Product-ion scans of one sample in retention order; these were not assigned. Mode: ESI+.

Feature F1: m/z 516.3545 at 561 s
516.349  100,
165.089  23,
277.211  23,
121.063  22,
359.222  20,
139.072  18,
355.235  17,
289.025  17,
313.170  16,
200.939  16,
347.980  15,
381.437  15,
202.007  14,
471.331  14,
134.096  14,
205.954  14,
298.902  14,
310.179  14,
327.061  14,
227.123  13,
401.167  13,
425.790  13

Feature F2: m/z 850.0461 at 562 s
808.003  100,
809.001  24,
808.066  10,
319.934  10,
431.937  7,
221.190  7,
808.466  6,
223.168  6,
807.021  6,
287.998  6,
503.213  6,
566.953  5,
810.032  5,
813.495  5,
290.949  5,
322.014  5,
705.421  5,
746.943  5,
255.062  5,
276.845  5,
646.874  5,
295.088  5

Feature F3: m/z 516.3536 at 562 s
516.353  100,
359.201  18,
165.104  15,
514.291  15,
204.982  14,
290.777  12,
133.086  12,
403.964  12,
269.116  11,
180.059  11,
456.294  11,
283.957  11,
260.210  10,
426.165  10,
472.026  10,
430.872  10,
479.098  10,
371.987  9,
399.333  9,
424.765  9,
205.104  9,
233.186  9

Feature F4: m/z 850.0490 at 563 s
807.998  100,
808.996  29,
675.978  17,
185.954  15,
635.963  14,
519.797  10,
314.984  10,
142.956  10,
174.015  9,
245.936  9,
164.960  9,
284.175  9,
206.969  9,
239.959  9,
479.269  9,
514.205  9,
583.948  9,
574.741  8,
177.027  8,
268.985  8,
233.067  8,
266.885  8

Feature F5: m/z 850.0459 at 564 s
808.000  100,
850.050  17,
808.990  10,
675.978  10,
543.957  8,
319.935  6,
496.892  5,
548.235  5,
153.987  4,
245.936  4,
164.996  4,
556.894  4,
334.078  4,
216.957  4,
268.920  4,
332.927  4,
757.021  4,
460.910  4,
166.089  4,
288.925  4,
372.928  4,
425.211  4

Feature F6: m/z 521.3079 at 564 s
521.311  100,
184.075  26,
104.109  12,
247.052  8,
414.952  6,
179.108  6,
430.005  6,
519.001  6,
468.952  5,
364.926  5,
123.045  5,
263.128  5,
476.043  5,
275.155  5,
285.828  5,
240.103  5,
242.101  5,
330.757  5,
459.383  5,
513.992  5,
519.292  5,
225.045  4

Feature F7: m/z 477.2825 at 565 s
477.282  100,
302.142  3,
301.847  3,
365.129  3,
299.015  3,
329.866  2,
223.123  2,
285.180  2,
382.910  2,
138.007  2,
174.947  2,
215.111  2,
218.946  2,
206.837  2,
219.102  2,
334.168  2,
347.133  2,
211.926  2,
292.979  2,
415.134  2,
132.981  2,
213.042  2

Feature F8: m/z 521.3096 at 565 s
521.311  100,
184.072  24,
498.497  16,
105.107  10,
104.110  10,
203.936  8,
122.070  8,
322.298  8,
448.995  7,
327.059  7,
503.176  7,
164.925  7,
485.386  7,
170.058  7,
505.779  7,
227.090  6,
317.111  6,
365.223  6,
455.367  6,
330.992  6,
335.231  6,
490.330  6

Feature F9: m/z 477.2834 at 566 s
477.284  100,
133.109  7,
130.032  7,
292.988  6,
169.021  5,
436.774  5,
193.972  5,
281.170  5,
343.181  5,
119.090  5,
204.967  5,
284.997  5,
174.994  5,
214.018  5,
227.090  5,
267.266  5,
369.283  5,
387.964  5,
439.206  4,
183.914  4,
226.902  4,
268.989  4

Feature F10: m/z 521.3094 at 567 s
521.313  100,
184.075  37,
507.500  23,
498.497  16,
464.006  11,
365.234  9,
442.508  9,
498.982  8,
518.332  8,
152.980  8,
267.125  8,
372.116  8,
426.309  8,
125.003  8,
367.271  7,
140.049  7,
312.846  7,
517.019  7,
199.102  7,
251.046  6,
433.963  6,
213.089  6

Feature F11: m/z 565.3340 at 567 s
565.332  100,
421.242  24,
479.249  21,
112.990  13,
177.065  10,
98.985  10,
145.089  10,
213.056  10,
438.961  10,
320.974  10,
365.919  10,
184.075  9,
189.018  9,
85.100  8,
496.457  8,
480.245  8,
463.283  8,
488.466  8,
246.843  8,
144.042  7,
218.990  7,
247.974  7

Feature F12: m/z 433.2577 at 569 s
433.255  100,
171.019  13,
394.300  12,
136.992  11,
348.078  11,
240.918  11,
184.884  10,
172.991  9,
286.840  9,
404.929  9,
292.137  8,
299.808  8,
222.999  8,
420.214  8,
157.070  8,
230.945  8,
321.264  8,
382.109  8,
350.121  8,
153.006  7,
191.114  7,
244.937  7

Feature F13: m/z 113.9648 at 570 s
92.001  100,
113.965  100,
91.003  67,
100.009  45,
102.014  43,
90.950  31,
101.004  26,
103.950  22,
108.959  20,
90.003  16,
89.931  13,
92.081  9

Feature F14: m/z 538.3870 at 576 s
538.383  100,
184.075  50,
209.081  17,
507.493  16,
519.172  15,
495.654  11,
281.023  11,
439.042  11,
113.947  10,
170.964  10,
267.944  10,
109.066  10,
425.741  10,
373.989  9,
85.105  9,
314.083  9,
345.163  9,
350.986  9,
408.974  9,
497.271  9,
521.394  9,
536.327  9

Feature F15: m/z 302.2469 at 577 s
302.245  100,
91.054  27,
256.152  23,
149.014  17,
261.122  17,
236.219  16,
276.110  16,
167.943  15,
194.926  14,
210.865  14,
258.085  13,
121.106  13,
84.958  12,
151.043  12,
228.869  11,
300.284  11,
169.085  11,
244.923  11,
245.080  10,
184.991  10,
127.886  9,
130.934  8

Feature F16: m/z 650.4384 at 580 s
184.075  100,
650.439  58,
253.152  9,
320.996  8,
332.832  7,
648.426  7,
207.104  7,
430.761  7,
644.688  7,
433.383  7,
133.101  6,
182.987  6,
611.440  6,
583.939  6,
251.126  6,
373.057  6,
296.973  6,
210.853  5,
273.143  5,
335.904  5,
271.158  5,
331.131  5

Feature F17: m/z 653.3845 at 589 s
653.387  100,
207.074  16,
295.108  16,
158.064  15,
617.164  14,
451.204  14,
296.820  13,
176.973  13,
115.044  12,
301.898  12,
342.181  12,
278.147  11,
359.222  11,
578.168  11,
219.947  11,
382.704  11,
283.066  11,
147.975  11,
320.313  11,
321.126  11,
332.776  11,
351.815  11

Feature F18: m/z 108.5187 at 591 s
87.005  100,
96.010  48,
98.015  37,
86.008  22,
78.001  18,
97.014  7,
95.013  6,
99.014  6,
88.952  5,
79.945  5,
80.939  5,
90.949  4,
98.952  3

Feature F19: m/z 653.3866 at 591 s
653.389  100,
411.211  12,
448.847  11,
107.049  10,
581.290  10,
159.116  10,
469.040  10,
277.146  9,
293.191  9,
500.058  9,
324.258  9,
336.886  9,
373.849  9,
121.012  9,
171.990  9,
164.999  8,
441.773  8,
341.167  8,
345.234  8,
137.010  8,
431.122  8,
445.841  8

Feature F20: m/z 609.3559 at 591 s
609.358  100,
333.150  28,
331.144  17,
369.837  14,
269.178  11,
331.199  11,
383.066  11,
401.213  11,
145.023  10,
470.061  10,
277.213  10,
607.051  10,
165.092  10,
170.998  10,
318.184  10,
333.191  10,
287.131  9,
566.242  9,
375.182  9,
607.286  9,
137.060  9,
134.887  9

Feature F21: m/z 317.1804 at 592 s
317.177  100,
81.073  27,
149.066  20,
145.022  20,
122.934  16,
83.052  16,
267.211  16,
253.874  16,
153.023  15,
278.146  14,
101.061  14,
150.056  14,
157.085  12,
261.108  12,
315.159  12,
232.814  11,
128.985  10,
173.032  10,
187.103  10,
257.112  10,
237.104  9,
262.120  9

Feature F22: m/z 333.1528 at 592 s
333.156  100,
157.017  31,
286.922  23,
213.052  21,
195.035  21,
329.115  18,
251.166  17,
189.168  17,
133.986  15,
163.992  14,
238.054  14,
244.902  14,
165.018  14,
173.987  14,
248.143  13,
257.103  13,
277.208  13,
189.012  12,
149.093  12,
203.022  12,
127.095  11,
128.964  11

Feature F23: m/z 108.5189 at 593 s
96.010  100,
87.005  79,
77.999  64,
104.018  28,
80.942  24,
82.999  20,
88.953  20,
104.037  20,
86.008  18,
105.014  18,
93.904  6

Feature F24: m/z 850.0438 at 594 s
808.002  100,
850.044  22,
808.997  21,
317.936  13,
655.970  12,
675.982  11,
175.997  10,
489.103  10,
247.936  9,
504.972  8,
391.951  8,
449.966  8,
538.215  8,
807.895  8,
178.998  8,
409.893  8,
234.957  8,
313.318  8,
182.090  7,
568.818  7,
628.294  7,
236.060  7

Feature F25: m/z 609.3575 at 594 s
609.357  100,
101.062  13,
337.105  10,
139.015  10,
307.276  10,
95.086  9,
309.129  9,
321.800  9,
331.269  9,
297.127  9,
539.337  9,
570.830  9,
140.046  8,
403.199  8,
138.060  8,
292.998  8,
294.882  8,
515.661  8,
588.988  7,
297.008  7,
589.765  7,
175.032  7

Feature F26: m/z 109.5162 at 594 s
87.006  100,
96.012  52,
78.000  32,
106.016  23,
88.005  18,
86.009  13,
105.016  10,
95.989  8,
99.016  6,
83.997  5,
79.019  5,
81.072  5,
97.011  5,
95.013  4,
98.016  4,
77.002  4,
79.001  4,
92.965  4,
90.948  4,
84.946  3,
79.943  3

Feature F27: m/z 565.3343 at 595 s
565.335  100,
533.502  24,
506.361  17,
143.112  17,
89.057  15,
92.991  15,
225.092  15,
528.234  14,
282.284  13,
297.116  13,
306.998  13,
323.156  13,
323.263  13,
404.927  13,
340.118  13,
441.260  13,
159.031  13,
280.127  13,
444.051  13,
507.492  13,
104.107  12,
300.969  12

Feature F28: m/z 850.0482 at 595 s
808.000  100,
850.049  38,
809.017  12,
454.927  8,
184.071  8,
247.163  7,
164.968  7,
80.949  6,
670.221  6,
314.785  6,
183.010  6,
234.966  6,
588.086  6,
301.914  6,
166.029  5,
317.135  5,
813.083  5,
608.827  5,
723.288  5,
809.097  5,
292.006  5,
589.977  5

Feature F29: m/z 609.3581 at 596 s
609.358  100,
497.027  23,
128.153  21,
475.389  21,
224.941  21,
215.021  20,
441.315  19,
290.038  18,
125.028  17,
213.994  17,
99.084  17,
121.096  17,
152.974  16,
578.627  16,
308.002  15,
351.948  15,
400.166  15,
170.091  15,
243.945  15,
606.378  15,
332.951  15,
323.149  14

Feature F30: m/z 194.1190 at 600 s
194.118  100,
135.045  63,
138.074  27,
151.004  17,
119.085  16,
170.948  15,
173.002  15,
107.964  14,
154.965  14,
152.936  13,
169.956  13,
151.949  13,
171.031  13,
190.969  12,
82.021  11,
158.022  11,
108.960  10,
142.979  10,
167.173  10,
109.100  4

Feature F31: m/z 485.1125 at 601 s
485.108  100,
213.145  9,
204.983  8,
226.939  8,
482.300  8,
140.066  8,
368.897  8,
133.091  7,
173.079  7,
386.124  7,
294.207  7,
97.062  7,
297.210  7,
208.951  6,
300.067  6,
151.109  6,
218.102  6,
245.959  6,
428.231  6,
414.205  6,
448.090  6,
245.121  6

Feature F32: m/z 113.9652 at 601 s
92.000  100,
113.965  83,
91.002  81,
100.007  20,
103.011  20,
81.998  20,
90.004  18,
91.979  16,
100.945  15,
107.945  15,
90.948  14

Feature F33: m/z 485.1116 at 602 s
485.111  100,
301.064  8,
465.300  7,
255.107  7,
207.973  6,
234.959  6,
155.992  6,
285.107  6,
482.184  6,
476.252  6,
297.128  5,
369.246  5,
155.070  5,
99.039  5,
143.101  5,
444.743  5,
473.113  5,
193.084  4,
148.117  4,
183.093  4,
422.938  4,
300.951  4

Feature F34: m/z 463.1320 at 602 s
225.040  100,
223.064  91,
299.060  81,
297.086  56,
300.068  52,
224.065  49,
167.057  43,
371.102  43,
207.031  43,
281.052  30,
298.089  29,
227.041  25,
426.203  25,
163.028  24,
226.049  24,
166.090  23,
298.230  23,
355.089  23,
400.728  23,
287.020  20,
249.102  19,
164.846  18

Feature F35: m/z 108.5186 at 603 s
87.006  100,
96.010  65,
98.015  24,
95.015  16,
86.007  13,
78.002  11,
81.938  8,
82.001  8,
90.903  7,
103.019  7,
105.013  7,
90.947  7,
97.951  3

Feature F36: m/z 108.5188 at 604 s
87.005  100,
96.012  50,
86.007  37,
98.011  20,
105.017  18,
89.005  16,
106.017  15,
82.996  11,
78.000  8,
97.011  7,
90.948  6

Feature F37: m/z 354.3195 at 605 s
331.306  100,
354.322  41,
332.305  35,
313.295  31,
314.298  20,
131.091  17,
75.027  16,
117.075  12,
99.062  11,
349.323  11,
77.007  7,
113.081  7,
333.303  6,
143.088  6,
338.335  5,
129.074  5,
95.006  5,
111.123  5,
191.112  5,
327.160  5,
97.101  4,
195.212  4

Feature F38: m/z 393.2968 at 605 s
393.294  100,
368.797  20,
359.783  18,
113.061  15,
285.166  15,
369.180  15,
369.792  15,
155.938  14,
254.093  14,
242.129  14,
346.810  14,
286.015  14,
297.987  14,
159.925  13,
281.168  13,
377.309  13,
134.116  12,
196.967  12,
367.765  12,
212.153  12,
315.141  11,
353.289  11

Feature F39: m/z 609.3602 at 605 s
609.352  100,
267.133  29,
356.311  23,
455.994  22,
210.959  21,
476.269  21,
266.993  20,
197.086  18,
175.019  17,
286.980  16,
340.946  16,
376.097  16,
90.979  15,
101.060  15,
249.147  15,
381.149  15,
551.234  15,
264.093  14,
349.137  14,
421.010  13,
227.161  12,
355.074  12

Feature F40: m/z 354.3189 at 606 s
331.305  100,
354.320  88,
313.293  46,
332.310  31,
338.344  22,
117.074  21,
311.190  20,
95.018  18,
127.097  16,
147.087  15,
131.090  15,
314.298  14,
349.319  13,
99.066  13,
97.053  11,
296.292  9,
295.274  8,
121.072  8,
75.027  8,
333.314  8,
339.347  8,
77.010  7

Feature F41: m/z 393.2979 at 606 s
393.296  100,
391.312  11,
206.127  11,
313.156  10,
331.263  10,
142.061  9,
368.287  9,
95.010  8,
109.101  8,
311.198  8,
313.192  8,
314.950  8,
139.007  7,
183.025  7,
315.144  7,
369.292  7,
279.121  7,
211.855  7,
359.284  7,
151.011  6,
184.091  6,
321.196  6

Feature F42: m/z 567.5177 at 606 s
567.515  100,
565.338  23,
549.500  8,
247.959  7,
293.181  7,
75.026  6,
179.074  6,
99.115  6,
317.146  5,
315.228  5,
156.085  5,
312.105  5,
367.899  5,
137.103  5,
207.065  5,
141.074  5,
225.108  4,
392.182  4,
474.407  4,
301.256  4,
349.315  4,
99.050  4

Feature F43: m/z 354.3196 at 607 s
331.303  100,
313.294  68,
117.075  53,
354.319  34,
77.008  30,
332.310  28,
147.091  16,
123.042  14,
132.091  14,
312.149  13,
314.297  12,
115.058  12,
155.001  12,
125.134  12,
184.965  12,
174.992  11,
93.041  11,
99.060  11,
230.139  11,
223.107  10,
295.281  10,
238.229  10

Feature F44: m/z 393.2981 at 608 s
393.296  100,
226.051  12,
234.988  11,
149.020  10,
189.029  10,
315.151  10,
390.938  10,
289.163  10,
353.283  10,
391.269  10,
223.036  10,
266.189  10,
331.176  10,
169.036  9,
317.049  9,
352.230  9,
354.286  9,
391.156  9,
81.072  9,
188.943  9,
226.977  9,
328.161  9

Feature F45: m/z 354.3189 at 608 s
331.305  100,
313.295  46,
354.319  35,
332.309  22,
131.092  17,
77.007  15,
113.076  14,
117.076  12,
311.191  11,
177.130  9,
333.297  9,
349.311  8,
107.051  7,
111.065  7,
109.103  7,
129.073  7,
103.059  7,
135.088  6,
338.334  6,
117.039  5,
306.894  5,
115.065  5

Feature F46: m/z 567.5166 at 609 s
565.332  100,
567.515  46,
75.031  15,
561.692  15,
254.156  13,
214.090  12,
132.975  11,
227.037  11,
360.799  11,
132.997  10,
267.184  10,
139.009  10,
421.227  10,
96.022  9,
391.980  9,
432.894  9,
498.889  9,
230.028  8,
253.107  8,
493.228  8,
245.053  8,
284.120  8

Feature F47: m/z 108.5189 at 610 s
87.005  100,
86.007  52,
96.013  42,
78.001  24,
98.017  22,
99.022  15,
85.007  14,
89.010  12,
97.001  12,
88.004  4

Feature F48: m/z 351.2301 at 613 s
351.228  100,
331.308  14,
99.062  8,
245.074  5,
113.081  5,
293.144  5,
79.025  4,
119.017  4,
99.119  4,
132.960  4,
215.186  4,
117.071  4,
279.167  4,
349.127  4,
349.184  4,
95.026  4,
147.119  4,
269.873  4,
75.026  3,
173.139  3,
91.062  3,
163.137  3

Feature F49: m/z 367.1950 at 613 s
367.196  100,
358.778  7,
164.079  6,
84.081  5,
338.245  5,
195.100  5,
209.052  5,
224.161  5,
285.003  5,
119.089  5,
276.112  5,
181.085  4,
145.103  4,
331.189  4,
365.288  4,
165.053  4,
173.080  4,
358.147  4,
365.163  4,
117.070  4,
271.037  4,
294.941  4

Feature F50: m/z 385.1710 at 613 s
383.166  100,
181.016  22,
180.995  21,
385.168  20,
249.042  20,
162.981  20,
216.049  20,
154.975  19,
223.033  19,
271.099  19,
154.994  19,
178.994  18,
270.180  18,
285.067  16,
211.052  16,
219.101  16,
125.025  16,
137.073  16,
337.104  16,
165.998  15,
139.073  15,
167.021  15

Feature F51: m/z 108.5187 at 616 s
87.005  100,
96.010  45,
78.000  31,
86.009  16,
89.009  15,
95.006  15,
84.002  13,
98.013  13,
105.015  13,
77.001  11,
90.947  9

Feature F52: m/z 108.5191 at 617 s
87.006  100,
95.012  42,
96.010  37,
85.013  16,
86.006  15,
81.998  13,
98.015  11,
80.939  7,
86.085  4,
82.994  4

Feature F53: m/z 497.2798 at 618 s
441.214  100,
151.116  61,
385.195  59,
495.318  56,
357.165  54,
146.933  53,
95.088  49,
239.243  49,
208.144  48,
181.088  47,
253.064  46,
449.770  46,
85.029  44,
462.040  44,
300.009  42,
364.380  42,
274.140  40,
495.266  40,
93.074  39,
343.201  38,
403.842  38,
237.110  35

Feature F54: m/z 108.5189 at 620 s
87.006  100,
96.011  38,
78.001  22,
95.012  16,
77.022  11,
98.017  11,
82.999  11,
97.011  10,
81.938  8,
90.903  7

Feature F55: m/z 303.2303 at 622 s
303.232  100,
231.173  7,
291.196  6,
227.070  6,
148.963  6,
169.065  6,
147.078  6,
155.035  6,
131.935  6,
268.053  6,
83.087  5,
185.135  5,
204.053  5,
301.157  5,
125.095  5,
135.070  5,
278.905  5,
164.052  5,
172.958  5,
281.174  5,
299.887  5,
131.004  4

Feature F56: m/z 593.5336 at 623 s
593.534  100,
575.517  20,
323.242  16,
310.306  16,
576.533  11,
123.043  9,
247.243  8,
591.273  8,
310.080  7,
97.102  7,
155.054  6,
327.335  6,
337.176  6,
337.207  6,
478.013  6,
433.294  6,
208.988  5,
215.055  5,
166.058  5,
257.028  5,
107.055  5,
245.231  5

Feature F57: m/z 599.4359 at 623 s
337.206  100,
319.194  43,
338.208  22,
355.217  21,
599.443  8,
303.236  5,
319.230  5,
228.025  4,
597.321  4,
320.192  4,
89.057  4,
166.056  3,
243.046  3,
339.191  3,
361.218  3,
204.064  3,
280.056  3,
334.291  3,
182.165  3,
184.074  3,
123.041  3,
198.994  3

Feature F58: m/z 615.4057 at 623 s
335.167  100,
336.168  26,
337.170  19,
334.171  16,
333.159  14,
353.178  14,
201.034  7,
331.133  6,
241.053  6,
165.975  5,
352.190  5,
274.064  5,
545.261  4,
265.091  4,
168.981  3,
247.039  3,
103.075  3,
161.063  3,
190.008  3,
351.156  3,
185.161  3,
251.126  3

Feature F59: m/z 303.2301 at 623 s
303.232  100,
115.076  8,
293.911  6,
282.025  6,
298.245  5,
148.989  5,
97.067  5,
135.116  5,
103.099  5,
301.158  4,
242.141  4,
267.884  4,
287.256  4,
262.936  4,
279.797  3,
218.994  3,
301.127  3,
123.080  3,
297.893  2,
151.120  2

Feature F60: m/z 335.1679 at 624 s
335.171  100,
333.172  43,
143.001  38,
81.071  32,
203.016  30,
239.061  28,
201.018  26,
95.088  23,
153.165  22,
243.029  21,
189.004  21,
122.974  20,
197.013  20,
153.024  20,
267.078  20,
229.071  18,
132.997  18,
83.085  17,
154.966  17,
126.985  16,
114.093  16,
181.056  16

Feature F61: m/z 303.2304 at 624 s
303.231  100,
80.950  13,
195.143  13,
301.222  11,
301.162  11,
184.869  10,
135.965  9,
83.016  9,
134.110  9,
301.139  9,
175.059  9,
157.090  8,
194.921  7,
287.188  7,
261.869  7,
203.030  6,
267.116  6,
174.959  6,
151.934  5,
243.138  5,
213.111  4,
269.188  4

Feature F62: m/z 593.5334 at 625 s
593.534  100,
575.517  14,
576.521  14,
341.248  12,
310.307  10,
337.208  9,
267.118  8,
125.101  8,
312.326  8,
253.096  7,
99.011  7,
228.967  7,
315.293  7,
305.247  7,
313.144  6,
400.849  6,
233.067  6,
321.202  6,
303.815  6,
455.834  6,
139.007  5,
319.205  5

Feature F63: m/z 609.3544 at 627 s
609.359  100,
221.118  15,
165.062  11,
432.312  10,
188.983  9,
318.118  9,
278.176  9,
330.006  9,
607.188  8,
219.116  8,
189.119  8,
201.787  8,
339.174  8,
253.967  7,
475.399  7,
295.159  7,
378.200  7,
607.394  7,
591.457  7,
441.310  7,
325.213  7,
551.271  7

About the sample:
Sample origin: Mus musculus
Acquired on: maXis 4G
Preparation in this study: Plasma extracted with 100% methanol, lyophilized, resuspended in 50:50 methanol:water; undiluted and 10x dilution injected; LC-MS/MS on maXis 4G qTOF.
Sample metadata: dose: 10x dilution; material: peripheral blood plasma; extract: methanol; setting: germ-free
Dataset: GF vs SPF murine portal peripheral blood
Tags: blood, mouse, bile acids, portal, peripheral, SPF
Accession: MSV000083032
